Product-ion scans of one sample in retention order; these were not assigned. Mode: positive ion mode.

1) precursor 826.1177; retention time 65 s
MZ = [188.0701, 189.0743, 205.0965, 622.0286, 623.0316]
ab = [232, 35, 303, 1000, 130]

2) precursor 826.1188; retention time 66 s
MZ = [188.0701, 189.0747, 205.0963, 206.1005, 622.0284, 623.0322]
ab = [205, 37, 333, 36, 1000, 179]

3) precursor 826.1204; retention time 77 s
MZ = [188.0701, 205.0966, 206.1011, 622.0286, 623.0317]
ab = [247, 243, 31, 1000, 142]

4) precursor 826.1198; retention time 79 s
MZ = [188.0699, 205.0968, 206.0989, 622.0287, 623.0319]
ab = [258, 301, 38, 1000, 120]

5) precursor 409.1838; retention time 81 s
MZ = [70.0674, 72.0822, 118.0878, 126.0562, 127.0399, 130.0493, 141.1039, 144.0670, 146.0599, 166.0886, 174.0842, 183.1119, 187.1076, 188.0702, 189.0719, 192.0654, 205.0968, 206.1013, 212.0889, 225.1230, 226.1240, 227.0762, 229.1185, 230.1230, 271.1305, 289.1397, 373.1635]
ab = [34, 39, 132, 229, 55, 45, 57, 84, 125, 48, 36, 199, 82, 1000, 170, 48, 179, 39, 85, 88, 56, 44, 171, 46, 32, 52, 37]

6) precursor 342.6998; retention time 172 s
MZ = [70.0666, 72.0812, 86.0968, 87.1006, 102.0562, 110.0726, 129.0672, 133.0614, 170.1176, 183.1465, 185.1648, 197.1280, 213.0861, 214.0898, 214.1496, 215.1380, 216.1423, 225.1239, 230.1132, 243.1332, 244.1376, 314.2072, 340.1857]
ab = [250, 47, 679, 40, 133, 48, 66, 102, 41, 36, 56, 96, 292, 52, 38, 1000, 112, 32, 177, 952, 114, 35, 39]

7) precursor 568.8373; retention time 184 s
MZ = [70.0661, 72.0811, 86.0966, 129.1022, 133.0606, 183.1488, 198.1222, 213.0865, 226.1177, 227.1213, 230.1130, 231.1161, 243.1358, 339.2021, 440.2522, 468.2441, 469.2466]
ab = [80, 31, 37, 59, 60, 37, 49, 154, 292, 32, 1000, 99, 54, 141, 32, 182, 40]

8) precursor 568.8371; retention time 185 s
MZ = [70.0661, 86.0965, 129.1024, 133.0609, 183.1488, 198.1235, 213.0860, 226.1186, 227.1209, 230.1127, 231.1157, 243.1342, 339.2024, 440.2499, 468.2456, 469.2481]
ab = [84, 47, 67, 60, 36, 32, 163, 219, 30, 1000, 86, 52, 129, 34, 165, 44]

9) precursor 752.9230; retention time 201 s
MZ = [70.0656, 136.0752, 166.0852, 169.1329, 197.1277, 215.1383, 216.1406, 226.1173, 229.1547, 233.1277, 261.1229, 263.1389, 316.1874, 326.1711, 340.1615, 344.1824, 360.1915, 374.1732, 425.2516, 453.2448, 489.2346, 588.3034, 635.3521, 636.3411, 638.3502, 653.3635, 654.3661, 751.3662]
ab = [139, 126, 106, 121, 164, 1000, 106, 226, 112, 109, 212, 408, 125, 180, 300, 322, 140, 85, 106, 279, 367, 166, 124, 85, 205, 320, 119, 476]

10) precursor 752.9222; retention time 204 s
MZ = [70.0658, 173.1277, 201.1229, 215.1382, 216.1418, 226.1184, 229.1549, 230.1146, 263.1394, 308.1967, 316.1880, 340.1606, 341.1640, 344.1823, 409.2434, 425.2537, 453.2451, 454.2475, 537.3007, 540.2776, 620.3404, 635.3494, 636.3430, 638.3504, 639.3549, 653.3630, 654.3655, 751.3695]
ab = [89, 69, 52, 1000, 106, 250, 67, 90, 52, 57, 97, 355, 64, 55, 53, 108, 235, 61, 72, 66, 66, 105, 75, 157, 56, 235, 103, 58]

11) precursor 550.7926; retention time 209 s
MZ = [70.0658, 86.0971, 116.0723, 133.0601, 136.0755, 155.0814, 183.1487, 184.1508, 211.1438, 213.0857, 217.1331, 229.1540, 230.1129, 231.1164, 235.1426, 240.1701, 245.1282, 252.1346, 263.1378, 324.2269, 337.2227, 338.2258, 360.1918, 365.2168, 366.2221, 399.2037]
ab = [173, 35, 36, 100, 235, 215, 267, 33, 168, 141, 165, 309, 1000, 96, 192, 81, 119, 115, 92, 30, 330, 69, 55, 198, 48, 83]

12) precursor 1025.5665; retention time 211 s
MZ = [245.1132, 342.1816, 355.1611, 373.1732, 455.2653, 472.2918, 486.2702, 555.3299, 583.3236, 584.3276, 653.4026, 654.4070, 682.3923, 730.3790, 781.4609, 782.4625, 783.4663, 810.4024, 827.4296, 828.4322, 829.4378, 1025.5664]
ab = [76, 107, 42, 61, 102, 33, 33, 32, 329, 120, 106, 39, 64, 30, 520, 233, 57, 30, 1000, 470, 140, 997]

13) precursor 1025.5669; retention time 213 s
MZ = [245.1117, 342.1827, 355.1645, 373.1721, 455.2663, 456.2663, 472.2960, 486.2688, 555.3291, 583.3248, 584.3265, 653.4027, 654.4063, 682.3954, 683.3939, 781.4603, 782.4646, 783.4641, 827.4299, 828.4324, 829.4358, 1025.5663]
ab = [53, 107, 41, 96, 127, 35, 41, 35, 38, 320, 99, 83, 57, 67, 37, 420, 195, 68, 1000, 457, 128, 958]

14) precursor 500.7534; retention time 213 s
MZ = [70.0658, 112.0755, 133.0603, 155.0825, 156.0836, 183.1478, 213.0851, 213.1374, 214.1039, 217.1345, 226.1175, 228.1061, 229.1544, 230.1130, 231.1159, 232.1177, 240.1704, 246.1125, 252.1341, 260.1425, 287.1400, 337.2229, 338.2254, 343.1643, 344.1697, 365.2172, 371.1621, 441.2160]
ab = [386, 139, 137, 206, 48, 167, 174, 52, 50, 56, 37, 51, 56, 1000, 109, 167, 45, 91, 82, 37, 73, 203, 59, 102, 40, 112, 64, 68]

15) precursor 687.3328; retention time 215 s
MZ = [70.0661, 86.0963, 167.0807, 183.1498, 184.1079, 185.0920, 189.0859, 195.0756, 197.1275, 212.1027, 215.1385, 217.0817, 229.1540, 230.1567, 251.1501, 288.1185, 312.1914, 343.1979, 439.2932, 440.2499, 516.2078, 534.2197, 535.2231, 647.3020]
ab = [76, 45, 99, 50, 43, 43, 53, 39, 45, 161, 33, 161, 1000, 121, 54, 93, 38, 34, 35, 160, 35, 112, 33, 37]

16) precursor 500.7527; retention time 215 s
MZ = [70.0663, 86.0980, 110.0713, 112.0750, 116.0699, 133.0626, 136.0757, 155.0812, 169.1357, 183.1476, 185.0911, 211.1428, 213.0861, 213.1384, 217.1326, 229.1542, 230.1131, 231.1142, 232.1190, 240.1686, 245.1235, 252.1339, 259.1462, 315.1709, 337.2243, 343.1653, 365.2201, 371.1610]
ab = [673, 125, 170, 205, 174, 149, 162, 388, 137, 367, 121, 156, 212, 140, 306, 286, 1000, 184, 218, 127, 109, 116, 133, 152, 301, 337, 279, 244]

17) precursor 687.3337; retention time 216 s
MZ = [70.0658, 86.0967, 120.0799, 157.0990, 167.0806, 169.1337, 171.0771, 183.1498, 184.1084, 185.0910, 189.0864, 197.1273, 212.1025, 217.0818, 223.1535, 229.1537, 230.1571, 288.1184, 309.1439, 312.1929, 314.1488, 440.2502, 441.2552, 516.2112, 534.2201, 535.2222, 619.3077, 647.3063]
ab = [132, 42, 44, 32, 111, 43, 41, 48, 51, 51, 50, 75, 184, 203, 33, 1000, 130, 63, 75, 58, 34, 153, 36, 47, 131, 32, 31, 33]

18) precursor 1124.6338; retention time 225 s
MZ = [199.1432, 342.1806, 344.1827, 454.2305, 455.2663, 472.2377, 472.2934, 473.2426, 486.2720, 583.3246, 584.3275, 585.3289, 653.4017, 654.4070, 682.3956, 781.4612, 782.4603, 783.4673, 827.4297, 926.4978, 927.5008, 928.5072, 929.4995, 1124.6351]
ab = [29, 69, 95, 33, 112, 126, 30, 32, 29, 287, 92, 30, 87, 29, 43, 409, 205, 62, 31, 832, 356, 126, 35, 1000]

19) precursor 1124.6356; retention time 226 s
MZ = [199.1456, 342.1819, 343.1837, 344.1815, 345.1840, 454.2306, 455.2650, 472.2404, 486.2733, 583.3251, 584.3266, 653.4017, 654.4072, 682.3929, 781.4606, 782.4625, 783.4664, 909.4775, 926.4988, 927.5023, 928.5029, 929.5078, 1124.6343]
ab = [29, 53, 28, 66, 24, 54, 92, 91, 23, 247, 94, 86, 26, 46, 398, 161, 71, 27, 760, 363, 85, 31, 1000]

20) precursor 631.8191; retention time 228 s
MZ = [70.0662, 133.0601, 155.0809, 183.1491, 213.0870, 217.1341, 230.1128, 231.1156, 235.1439, 245.1290, 252.1343, 277.1536, 305.1508, 337.2236, 338.2278, 361.1774, 365.2185, 366.2235, 371.1605, 399.2022, 609.3369]
ab = [38, 69, 105, 170, 78, 80, 1000, 91, 32, 96, 72, 67, 69, 271, 43, 72, 155, 38, 36, 98, 74]

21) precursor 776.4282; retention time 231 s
MZ = [148.0592, 169.1331, 199.1082, 217.1327, 227.1016, 229.1572, 230.1129, 244.1289, 245.1129, 246.1156, 296.1990, 355.1572, 367.2704, 373.1741, 397.2429, 409.2104, 455.2678, 456.2721, 464.2181, 565.3166, 583.3259, 584.3271, 608.3561, 626.3514, 707.4155, 708.4119, 725.4174, 726.4227]
ab = [70, 138, 111, 83, 71, 179, 219, 118, 1000, 185, 151, 88, 79, 72, 87, 66, 172, 80, 86, 86, 230, 113, 66, 89, 117, 91, 205, 89]

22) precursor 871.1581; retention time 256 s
MZ = [197.1264, 199.1076, 201.1160, 227.1014, 229.1528, 245.1112, 314.1888, 340.1632, 344.1820, 345.1836, 395.2711, 422.2373, 453.2503, 455.2680, 486.2765, 522.2652, 537.2984, 545.8049, 546.2949, 555.3206, 583.3248, 584.3242, 628.3384, 636.3433, 637.3431, 638.3440, 653.3598, 654.3730]
ab = [168, 154, 122, 306, 244, 241, 114, 304, 1000, 168, 161, 118, 177, 215, 143, 152, 107, 135, 111, 140, 547, 207, 105, 140, 188, 148, 287, 135]

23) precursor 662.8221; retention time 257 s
MZ = [114.0896, 195.1514, 217.1311, 227.1791, 229.1545, 344.1809, 417.2144, 431.2158, 440.2212, 459.7247, 482.7230, 483.2233, 532.7653, 544.7568, 545.2487, 553.2670, 553.7667, 554.2830, 593.7952, 594.2947, 602.0228, 602.7998, 603.2985, 603.8007, 604.3018, 609.3326, 622.0333, 641.0020]
ab = [156, 45, 45, 44, 91, 55, 60, 47, 96, 51, 53, 82, 45, 113, 46, 197, 145, 73, 97, 123, 101, 1000, 604, 213, 45, 45, 52, 48]

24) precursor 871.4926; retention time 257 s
MZ = [70.0634, 115.0875, 199.1082, 227.1036, 228.1068, 229.1554, 244.1302, 245.1217, 340.1536, 342.1826, 344.1823, 345.1848, 453.2477, 454.2575, 455.2649, 472.2884, 583.3317, 584.3276, 585.3252, 602.8004, 603.3010, 620.3438, 622.7846, 635.3563, 638.3561, 653.3577, 654.3636, 845.2255]
ab = [109, 144, 306, 621, 109, 220, 141, 107, 151, 148, 1000, 192, 337, 158, 186, 117, 506, 180, 162, 107, 242, 114, 117, 230, 139, 395, 249, 106]

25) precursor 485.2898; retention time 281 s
MZ = [131.0874, 133.1014, 158.0791, 184.1006, 185.1311, 198.1104, 199.1478, 200.1498, 209.1313, 211.1495, 213.1622, 227.1432, 227.1777, 228.1447, 237.1646, 295.2460, 309.2563, 318.2056, 319.2417, 320.2438, 337.2526, 338.2573, 412.2846, 413.2849, 414.2896, 430.2949, 431.2941, 470.2881]
ab = [76, 39, 112, 39, 42, 70, 51, 56, 166, 56, 96, 178, 49, 61, 43, 41, 50, 55, 194, 61, 638, 94, 1000, 292, 56, 200, 53, 133]

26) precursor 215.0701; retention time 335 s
MZ = [73.0665, 83.0879, 90.9022, 98.9764, 120.0423, 120.0890, 121.0742, 126.0318, 127.0535, 131.9493, 141.9685, 142.9511, 149.9601, 153.1285, 184.1110, 191.0414, 212.1022]
ab = [390, 526, 487, 260, 318, 266, 273, 273, 305, 312, 325, 286, 253, 390, 1000, 286, 455]

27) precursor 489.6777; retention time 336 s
MZ = [268.0959, 269.1006, 280.0628, 298.0741, 305.0803, 314.0875, 319.0953, 328.1022, 329.1042, 333.1115, 334.1147, 335.1105, 336.1190, 342.1169, 343.1208, 370.0947, 388.1055, 412.1078, 489.6812]
ab = [280, 55, 73, 53, 146, 173, 252, 240, 31, 1000, 76, 51, 33, 643, 83, 88, 30, 36, 152]

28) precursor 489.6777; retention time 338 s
MZ = [268.0963, 269.1024, 280.0635, 298.0741, 305.0811, 314.0874, 319.0969, 320.1005, 328.1019, 333.1113, 334.1136, 342.1174, 343.1203, 370.0964, 489.6794]
ab = [284, 45, 61, 56, 144, 126, 338, 59, 277, 1000, 96, 612, 62, 61, 110]

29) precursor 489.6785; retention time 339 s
MZ = [268.0959, 269.1000, 280.0640, 298.0737, 305.0812, 314.0857, 319.0970, 320.1014, 328.1024, 329.1055, 333.1122, 334.1143, 342.1175, 343.1198, 370.0998, 489.6779]
ab = [183, 31, 57, 34, 116, 148, 344, 47, 250, 32, 1000, 107, 549, 50, 38, 117]

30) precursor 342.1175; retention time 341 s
MZ = [69.0706, 79.0555, 85.0655, 97.1009, 98.9794, 153.0934, 155.1441, 182.1858, 184.2055, 185.2135, 186.2205, 187.2279, 197.1936, 199.1873, 200.2003, 201.0947, 201.2037, 202.2123, 240.0979, 240.2346, 241.2408, 258.9276, 267.0039, 268.1041, 269.1030, 296.0998, 340.1000, 340.3568]
ab = [47, 35, 68, 37, 57, 31, 59, 30, 197, 34, 379, 72, 35, 45, 50, 40, 96, 59, 35, 32, 48, 42, 34, 74, 36, 33, 32, 1000]

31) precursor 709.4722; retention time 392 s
MZ = [87.0575, 100.9927, 197.0762, 245.1098, 272.0650, 275.1743, 325.0824, 375.6729, 382.1117, 427.3170, 595.3676, 598.0635, 622.0175, 709.4709]
ab = [17, 12, 33, 16, 12, 14, 11, 17, 13, 16, 13, 14, 14, 1000]

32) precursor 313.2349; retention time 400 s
MZ = [98.9778, 131.0864, 149.0281, 149.0569, 150.0967, 176.9956, 192.9808, 196.1205, 223.1117, 268.0933, 269.0992, 313.2356]
ab = [29, 30, 32, 30, 26, 33, 30, 34, 30, 143, 59, 1000]

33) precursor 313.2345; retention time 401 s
MZ = [141.0021, 146.0815, 161.1379, 165.9072, 172.9578, 184.2013, 186.2213, 197.1339, 209.1211, 247.1253, 254.0455, 268.0960, 282.2807, 313.2350]
ab = [50, 49, 59, 43, 46, 46, 93, 48, 51, 44, 63, 107, 46, 1000]

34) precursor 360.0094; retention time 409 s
MZ = [80.9496, 99.9813, 121.0657, 129.9604, 132.0778, 143.0886, 148.0555, 150.0798, 163.1447, 184.2027, 186.2201, 205.0995, 207.1202, 216.9518, 220.1843, 244.1595, 279.9475, 324.3619, 325.3693]
ab = [120, 169, 120, 96, 105, 147, 110, 93, 105, 490, 463, 132, 98, 105, 181, 137, 101, 1000, 216]

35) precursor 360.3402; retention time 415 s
MZ = [129.0165, 133.0819, 138.0197, 152.9454, 163.0723, 184.2069, 185.2084, 186.2222, 189.0555, 213.0366, 220.1818, 221.1864, 222.1816, 227.7658, 231.0898, 232.0973, 232.1755, 234.8819, 281.1100, 293.9849, 324.3612, 325.3689, 344.1298, 358.2699, 360.3383]
ab = [29, 59, 32, 29, 56, 244, 77, 223, 30, 31, 115, 48, 30, 30, 30, 61, 31, 34, 30, 32, 561, 102, 31, 31, 1000]

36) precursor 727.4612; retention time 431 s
MZ = [86.0630, 727.4606]
ab = [5, 1000]

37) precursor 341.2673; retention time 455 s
MZ = [69.0721, 86.0601, 97.9892, 100.1229, 131.0847, 137.1334, 140.9592, 151.9794, 173.0926, 174.9911, 194.1019, 198.9038, 201.0880, 210.0759, 220.9840, 221.1571, 239.0377, 240.2315, 282.1856, 296.0969, 341.2639]
ab = [99, 70, 60, 87, 61, 63, 60, 83, 61, 71, 63, 55, 64, 55, 69, 86, 76, 86, 60, 61, 1000]

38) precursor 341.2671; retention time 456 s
MZ = [111.1146, 137.0561, 143.0320, 148.1205, 149.0975, 150.9235, 152.0844, 173.0117, 188.1991, 204.0389, 211.0831, 222.0312, 264.0615, 301.1389, 341.2666]
ab = [46, 46, 50, 45, 67, 43, 66, 47, 61, 52, 98, 46, 42, 84, 1000]

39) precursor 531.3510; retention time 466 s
MZ = [67.0552, 70.0662, 79.0639, 117.0909, 123.0379, 157.1244, 163.1488, 175.1059, 177.0901, 184.8858, 192.1132, 200.2028, 218.1171, 225.0795, 230.9079, 232.0651, 255.2139, 271.0969, 281.1054, 283.2259, 313.2783, 355.1485, 419.2368, 429.2133, 447.3061, 487.3398, 531.3506]
ab = [70, 61, 53, 39, 37, 42, 54, 43, 40, 41, 43, 40, 44, 41, 39, 37, 40, 43, 42, 38, 42, 38, 99, 38, 47, 42, 1000]

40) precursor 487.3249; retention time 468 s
MZ = [87.0459, 107.0860, 115.0788, 162.0507, 209.0730, 253.1533, 254.0395, 265.2704, 281.1365, 322.9343, 323.1605, 345.1092, 348.9273, 357.1507, 371.1374, 374.4356, 403.2010, 467.4966, 487.3238]
ab = [32, 25, 28, 30, 28, 28, 27, 30, 33, 26, 45, 42, 33, 25, 27, 40, 30, 25, 1000]

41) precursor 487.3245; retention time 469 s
MZ = [132.1069, 139.0092, 145.0420, 164.0769, 182.0793, 182.1157, 184.2078, 197.1123, 199.9620, 210.0759, 255.0851, 307.1505, 323.1660, 325.1619, 353.1394, 366.0927, 416.3105, 487.3235]
ab = [24, 16, 15, 17, 17, 22, 18, 16, 15, 17, 16, 15, 30, 15, 17, 20, 20, 1000]

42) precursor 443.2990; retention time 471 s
MZ = [82.9460, 129.0755, 180.0967, 183.0643, 185.1532, 190.0155, 195.1163, 213.0870, 214.0074, 215.1350, 232.0675, 237.0754, 259.0559, 271.1098, 293.1326, 299.1496, 311.2950, 324.3079, 383.2233, 441.3166, 443.2975]
ab = [32, 43, 25, 23, 35, 24, 25, 26, 23, 26, 25, 29, 26, 31, 26, 26, 46, 32, 26, 26, 1000]

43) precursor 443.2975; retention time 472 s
MZ = [103.0919, 104.0724, 122.0879, 132.1376, 150.1005, 162.1487, 165.0544, 179.9042, 195.0683, 207.0977, 214.0901, 221.1968, 242.0289, 242.9388, 371.2805, 428.3330, 443.2977]
ab = [20, 20, 24, 26, 20, 27, 20, 26, 22, 23, 20, 19, 24, 21, 20, 28, 1000]

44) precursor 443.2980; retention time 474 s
MZ = [121.0673, 124.1126, 129.0684, 157.0139, 168.0326, 175.1183, 197.1272, 209.0802, 211.0355, 225.0399, 263.0777, 266.1456, 287.9991, 307.1586, 357.1595, 397.2923, 398.2846, 407.2003, 443.3000]
ab = [44, 33, 32, 31, 31, 30, 30, 32, 33, 30, 35, 30, 31, 33, 34, 41, 33, 37, 1000]

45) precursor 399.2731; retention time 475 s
MZ = [71.0501, 81.0445, 97.9921, 98.9614, 107.0861, 111.0846, 116.9776, 121.1005, 123.0798, 151.0920, 154.0632, 155.0083, 177.1216, 185.0829, 204.1467, 208.0180, 209.1231, 215.0887, 226.0748, 294.0499, 390.2198, 397.1892, 399.2717]
ab = [34, 40, 39, 78, 27, 56, 41, 35, 31, 33, 36, 69, 31, 30, 42, 30, 30, 29, 31, 27, 29, 30, 1000]

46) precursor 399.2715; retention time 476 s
MZ = [101.0607, 115.9680, 120.0820, 133.1073, 153.0914, 161.9685, 184.0454, 184.0732, 229.1602, 233.1454, 251.1633, 253.2131, 282.3179, 283.2643, 287.2329, 301.0995, 311.2971, 315.1927, 319.2531, 321.1909, 321.2108, 329.9974, 339.1569, 357.1385, 399.2702]
ab = [28, 49, 28, 25, 35, 30, 34, 32, 25, 26, 26, 25, 25, 39, 29, 27, 49, 29, 27, 30, 37, 27, 25, 43, 1000]

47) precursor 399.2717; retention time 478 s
MZ = [109.0449, 115.9639, 120.0818, 121.0656, 184.0689, 197.0808, 199.0725, 213.0983, 230.0882, 257.1565, 290.1400, 296.1970, 357.1418, 397.2012, 399.2729]
ab = [21, 25, 24, 26, 29, 24, 24, 21, 20, 22, 26, 23, 47, 21, 1000]

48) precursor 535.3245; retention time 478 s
MZ = [116.0689, 139.0776, 158.0889, 171.1220, 190.1219, 195.1012, 195.9749, 224.1358, 240.1174, 265.1469, 282.2994, 283.2763, 291.1572, 299.3076, 307.1069, 311.1310, 363.1732, 365.1706, 407.2100, 419.2360, 420.2374, 431.2768, 475.3060, 477.7152, 497.2831, 533.2358, 533.3829, 535.3251]
ab = [38, 46, 37, 48, 42, 45, 38, 40, 49, 63, 41, 51, 38, 41, 113, 47, 187, 48, 40, 106, 51, 45, 41, 49, 131, 39, 56, 1000]

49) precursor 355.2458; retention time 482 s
MZ = [86.0979, 87.0443, 91.0566, 97.1026, 109.1009, 125.0630, 137.0817, 143.0075, 201.0207, 206.0404, 210.0778, 244.2109, 327.1577, 355.2465]
ab = [66, 57, 51, 48, 60, 61, 52, 48, 57, 52, 107, 55, 62, 1000]

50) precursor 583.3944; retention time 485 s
MZ = [97.0670, 149.1320, 151.0431, 152.0820, 178.9975, 195.0593, 223.0835, 224.9353, 253.1455, 298.9124, 300.1879, 301.2196, 353.1512, 358.2908, 383.1187, 384.9789, 393.9683, 413.9852, 441.9842, 452.3041, 494.0142, 525.8941, 557.9382, 558.0143, 575.5149, 583.3948]
ab = [47, 51, 64, 48, 48, 44, 48, 53, 55, 54, 46, 46, 48, 47, 56, 48, 62, 47, 46, 51, 66, 63, 45, 219, 46, 1000]

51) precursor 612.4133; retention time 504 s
MZ = [80.9495, 88.0386, 112.0743, 183.0900, 184.0712, 210.0893, 237.1119, 238.9016, 255.2312, 263.2357, 277.0889, 290.9990, 302.1469, 310.3122, 343.9195, 344.1037, 389.2569, 427.7239, 529.8898, 552.3800, 610.4043, 612.4135]
ab = [49, 53, 54, 52, 49, 49, 47, 53, 77, 49, 47, 66, 55, 47, 58, 54, 50, 76, 88, 58, 53, 1000]

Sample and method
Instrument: impact
Sample: run type: medium control; setting: static 24-well plate, 37 C; time: 72 h; medium: LB
Study: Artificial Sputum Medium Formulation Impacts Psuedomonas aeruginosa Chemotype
